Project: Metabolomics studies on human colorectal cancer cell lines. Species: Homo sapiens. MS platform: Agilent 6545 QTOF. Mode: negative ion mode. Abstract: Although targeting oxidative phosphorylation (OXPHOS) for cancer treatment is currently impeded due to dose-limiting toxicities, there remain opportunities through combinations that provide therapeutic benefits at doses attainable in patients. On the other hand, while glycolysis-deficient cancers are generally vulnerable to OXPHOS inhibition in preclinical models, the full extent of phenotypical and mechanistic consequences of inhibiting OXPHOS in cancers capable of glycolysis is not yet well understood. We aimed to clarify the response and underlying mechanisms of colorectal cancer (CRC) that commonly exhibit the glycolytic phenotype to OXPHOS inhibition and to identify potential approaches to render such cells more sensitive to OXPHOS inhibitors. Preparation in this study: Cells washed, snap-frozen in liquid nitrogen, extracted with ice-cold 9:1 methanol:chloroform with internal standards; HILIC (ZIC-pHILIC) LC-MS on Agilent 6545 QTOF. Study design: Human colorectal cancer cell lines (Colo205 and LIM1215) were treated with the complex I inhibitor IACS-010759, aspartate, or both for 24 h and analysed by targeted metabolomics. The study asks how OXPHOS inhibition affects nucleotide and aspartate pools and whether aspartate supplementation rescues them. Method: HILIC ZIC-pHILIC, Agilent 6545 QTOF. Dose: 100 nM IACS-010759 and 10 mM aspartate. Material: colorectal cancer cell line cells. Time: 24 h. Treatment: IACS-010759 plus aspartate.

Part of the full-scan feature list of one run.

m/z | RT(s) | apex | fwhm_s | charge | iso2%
286.931 | 1723 | 4.0e3 | 5 | - | -
92.996 | 1723 | 3.9e3 | 5 | - | -
140.000 | 1723 | 3.8e3 | 3 | - | -
128.997 | 1723 | 3.8e3 | 3 | - | -
322.975 | 1723 | 3.7e3 | 5 | - | -
210.931 | 1723 | 3.6e3 | 5 | - | -
172.007 | 1723 | 3.5e3 | 6 | - | -
466.893 | 1723 | 3.5e3 | 6 | - | -
228.991 | 1723 | 3.2e3 | 4 | - | -
245.003 | 1723 | 3.1e3 | 2 | - | -
344.998 | 1723 | 2.8e3 | 7 | - | -
439.976 | 1723 | 2.7e3 | 3 | - | -
335.037 | 1723 | 2.7e3 | 7 | - | -
192.928 | 1723 | 2.7e3 | 3 | - | -
328.924 | 1723 | 2.4e3 | 3 | - | -
268.009 | 1723 | 2.2e3 | 6 | - | -
93.008 | 1723 | 2.1e3 | 3 | - | -
388.968 | 1724 | 7.3e3 | 5 | - | -
344.978 | 1724 | 6.3e3 | 5 | - | -
267.179 | 1724 | 6.1e3 | 5 | - | -
466.868 | 1724 | 6.1e3 | 5 | - | -
338.992 | 1724 | 5.5e3 | 5 | - | -
388.911 | 1724 | 4.4e3 | 5 | - | -
350.881 | 1724 | 3.7e3 | 7 | - | -
376.856 | 1724 | 3.4e3 | 6 | - | -
606.854 | 1724 | 7.8e3 | 4 | - | -
78.968 | 1724 | 7.4e3 | 5 | - | -
260.918 | 1724 | 6.7e3 | 6 | - | -
432.885 | 1724 | 6.5e3 | 4 | - | -
587.852 | 1724 | 5.8e3 | 5 | - | -
400.863 | 1724 | 4.7e3 | 4 | - | -
630.798 | 1724 | 4.7e3 | 3 | - | -
569.837 | 1724 | 4.6e3 | 5 | - | -
612.787 | 1724 | 4.6e3 | 3 | - | -
486.900 | 1724 | 4.6e3 | 6 | - | -
77.981 | 1724 | 4.5e3 | 5 | - | -
509.870 | 1724 | 4.2e3 | 4 | - | -
550.770 | 1724 | 3.8e3 | 3 | - | -
733.776 | 1724 | 3.5e3 | 3 | - | -
614.837 | 1725 | 8.7e3 | 4 | 1 | 42
77.970 | 1725 | 8.6e3 | 5 | - | -
441.896 | 1725 | 8.5e3 | 5 | - | -
796.787 | 1725 | 7.9e3 | 4 | 1 | 41
197.957 | 1725 | 7.7e3 | 11 | - | -
257.942 | 1725 | 7.5e3 | 4 | - | -
718.809 | 1725 | 7.4e3 | 4 | 1 | 42
744.801 | 1725 | 7.3e3 | 4 | 1 | 41
637.785 | 1725 | 7.1e3 | 4 | - | -
770.795 | 1725 | 7.1e3 | 4 | 1 | 56
604.811 | 1725 | 7.1e3 | 5 | - | -
380.926 | 1725 | 7.1e3 | 5 | - | -
759.770 | 1725 | 6.9e3 | 3 | - | -
491.855 | 1725 | 6.8e3 | 4 | - | -
734.773 | 1725 | 6.7e3 | 4 | 1 | -
881.752 | 1725 | 6.6e3 | 3 | - | -
379.907 | 1725 | 6.3e3 | 5 | - | -
725.797 | 1725 | 6.3e3 | 4 | - | -
874.764 | 1725 | 6.2e3 | 3 | 1 | -
594.776 | 1725 | 6.2e3 | 4 | - | -
318.907 | 1725 | 5.8e3 | 4 | - | -
260.921 | 1725 | 5.7e3 | 9 | - | -
751.787 | 1725 | 5.7e3 | 4 | - | -
516.854 | 1725 | 5.6e3 | 4 | - | -
855.756 | 1725 | 5.5e3 | 3 | - | -
559.808 | 1725 | 5.3e3 | 4 | - | -
353.879 | 1725 | 5.2e3 | 7 | - | -
259.938 | 1725 | 5.2e3 | 5 | - | -
684.819 | 1725 | 5.2e3 | 4 | - | -
830.763 | 1725 | 5.1e3 | 4 | - | -
354.875 | 1725 | 5.1e3 | 5 | - | -
691.819 | 1725 | 5.1e3 | 4 | - | -
960.725 | 1725 | 5.0e3 | 3 | 1 | -
698.803 | 1725 | 5.0e3 | 3 | - | -
665.828 | 1725 | 4.8e3 | 5 | - | -
639.823 | 1725 | 4.8e3 | 3 | - | -
603.815 | 1725 | 4.8e3 | 4 | - | -
613.838 | 1725 | 4.6e3 | 4 | - | -
197.975 | 1725 | 4.6e3 | 9 | - | -
795.788 | 1725 | 4.5e3 | 3 | - | -
576.822 | 1725 | 4.5e3 | 3 | - | -
822.779 | 1725 | 4.2e3 | 3 | - | -
717.809 | 1725 | 4.1e3 | 3 | - | -
78.978 | 1725 | 4.1e3 | 7 | - | -
786.764 | 1725 | 4.1e3 | 3 | - | -
276.931 | 1725 | 4.1e3 | 5 | - | -
838.745 | 1725 | 4.0e3 | 4 | - | -
769.797 | 1725 | 4.0e3 | 4 | - | -
848.771 | 1725 | 3.9e3 | 3 | - | -
647.820 | 1725 | 3.9e3 | 5 | - | -
604.836 | 1725 | 3.9e3 | 4 | - | -
959.728 | 1725 | 3.9e3 | 3 | - | -
864.740 | 1725 | 3.9e3 | 3 | - | -
986.721 | 1725 | 3.8e3 | 3 | - | -
379.930 | 1725 | 3.8e3 | 7 | - | -
362.895 | 1725 | 3.7e3 | 5 | - | -
438.878 | 1725 | 3.7e3 | 3 | - | -
459.829 | 1725 | 3.7e3 | 4 | - | -
448.846 | 1725 | 3.7e3 | 5 | - | -
275.880 | 1725 | 3.6e3 | 6 | - | -
594.828 | 1725 | 3.4e3 | 3 | - | -
743.799 | 1725 | 3.3e3 | 3 | - | -
776.780 | 1725 | 3.2e3 | 3 | - | -
934.733 | 1725 | 3.2e3 | 3 | - | -
873.764 | 1725 | 3.2e3 | 3 | - | -
276.879 | 1725 | 3.2e3 | 5 | - | -
498.844 | 1725 | 3.2e3 | 3 | - | -
810.843 | 1725 | 3.0e3 | 6 | - | -
317.891 | 1725 | 2.9e3 | 3 | - | -
443.869 | 1725 | 2.6e3 | 3 | - | -
812.756 | 1725 | 2.6e3 | 3 | - | -
710.821 | 1725 | 2.5e3 | 3 | - | -
214.913 | 1726 | 8.4e3 | 5 | - | -
803.775 | 1726 | 8.1e3 | 3 | - | -
302.927 | 1726 | 7.3e3 | 12 | - | -
543.849 | 1726 | 6.0e3 | 5 | - | -
561.854 | 1726 | 5.2e3 | 4 | - | -
908.743 | 1726 | 4.2e3 | 3 | - | -
214.931 | 1726 | 4.1e3 | 5 | - | -
483.880 | 1726 | 3.9e3 | 6 | - | -
620.827 | 1726 | 3.7e3 | 4 | - | -
664.779 | 1726 | 3.7e3 | 3 | - | -
302.948 | 1726 | 3.6e3 | 10 | - | -
260.937 | 1726 | 3.1e3 | 7 | - | -
331.000 | 1726 | 2.2e3 | 5 | - | -
132.924 | 1726 | 6.9e3 | 5 | - | -
178.911 | 1726 | 6.8e3 | 5 | - | -
115.934 | 1726 | 6.3e3 | 5 | - | -
100.947 | 1726 | 4.9e3 | 3 | - | -
210.900 | 1726 | 4.8e3 | 5 | - | -
295.889 | 1726 | 4.2e3 | 3 | - | -
288.877 | 1726 | 3.9e3 | 3 | - | -
301.930 | 1726 | 3.6e3 | 11 | - | -
132.937 | 1726 | 3.5e3 | 7 | - | -
178.927 | 1726 | 2.9e3 | 6 | - | -
251.030 | 1727 | 6.5e3 | 24 | - | -
137.955 | 1727 | 4.7e3 | 24 | - | -
248.079 | 1727 | 3.8e3 | 7 | - | -
364.891 | 1727 | 3.7e3 | 13 | - | -
412.090 | 1727 | 3.1e3 | 20 | - | -
1047.903 | 1728 | 7.1e3 | 8 | 1 | -
248.098 | 1728 | 3.0e3 | 3 | - | -
343.057 | 1728 | 3.0e3 | 24 | - | -
241.965 | 1728 | 6.2e3 | 12 | - | -
242.979 | 1728 | 4.8e3 | 32 | - | -
241.983 | 1728 | 3.2e3 | 13 | - | -
164.003 | 1728 | 2.1e3 | 18 | - | -
164.984 | 1729 | 7.4e3 | 42 | - | -
541.473 | 1729 | 3.4e3 | 18 | - | -
306.075 | 1730 | 2.4e3 | 21 | - | -
485.158 | 1730 | 2.4e3 | 5 | - | -
128.036 | 1730 | 2.0e3 | 5 | - | -
394.999 | 1731 | 2.1e3 | 5 | - | -
499.172 | 1733 | 3.7e3 | 7 | - | -
474.866 | 1733 | 3.5e3 | 7 | - | -
344.061 | 1733 | 3.4e3 | 7 | - | -
606.858 | 1733 | 2.2e3 | 16 | - | -
484.903 | 1735 | 3.9e3 | 7 | - | -
439.898 | 1735 | 2.5e3 | 5 | - | -
469.942 | 1735 | 2.3e3 | 24 | - | -
238.127 | 1735 | 2.5e3 | 20 | - | -
328.945 | 1735 | 2.4e3 | 37 | - | -
344.041 | 1736 | 7.1e3 | 99 | - | -
111.000 | 1736 | 4.7e3 | 101 | - | -
510.875 | 1736 | 3.9e3 | 23 | - | -
437.088 | 1736 | 3.4e3 | 82 | - | -
500.149 | 1736 | 2.6e3 | 22 | - | -
239.159 | 1736 | 2.1e3 | 16 | - | -
347.125 | 1736 | 2.0e3 | 12 | - | -
298.155 | 1736 | 2.0e3 | 12 | - | -
328.924 | 1737 | 5.8e3 | 16 | - | -
251.049 | 1737 | 3.3e3 | 23 | - | -
265.167 | 1737 | 2.7e3 | 20 | - | -
254.021 | 1737 | 2.5e3 | 13 | - | -
191.018 | 1737 | 2.3e3 | 24 | - | -
653.084 | 1737 | 1.9e3 | 30 | - | -
344.998 | 1737 | 2.8e3 | 18 | - | -
339.923 | 1737 | 1.9e3 | 7 | - | -
90.022 | 1738 | 4.6e3 | 108 | - | -
109.942 | 1738 | 3.8e3 | 21 | - | -
335.042 | 1738 | 3.0e3 | 7 | - | -
196.907 | 1738 | 1.9e3 | 7 | - | -
162.956 | 1739 | 3.3e3 | 14 | - | -
184.938 | 1739 | 3.2e3 | 16 | - | -
209.009 | 1739 | 2.1e3 | 14 | - | -
184.954 | 1739 | 2.1e3 | 3 | - | -
486.877 | 1739 | 2.3e3 | 13 | - | -
166.070 | 1739 | 2.1e3 | 26 | - | -
331.000 | 1740 | 3.6e3 | 18 | - | -
355.079 | 1740 | 3.2e3 | 24 | - | -
335.037 | 1740 | 2.8e3 | 14 | - | -
100.947 | 1741 | 2.8e3 | 11 | - | -
121.043 | 1741 | 2.6e3 | 33 | - | -
510.899 | 1741 | 2.4e3 | 7 | - | -
538.957 | 1741 | 2.4e3 | 16 | - | -
288.995 | 1741 | 2.3e3 | 9 | - | -
635.112 | 1741 | 2.3e3 | 15 | - | -
131.007 | 1741 | 2.2e3 | 8 | - | -
297.173 | 1741 | 4.8e3 | 37 | - | -
344.061 | 1741 | 3.9e3 | 19 | - | -
253.528 | 1741 | 2.8e3 | 9 | - | -
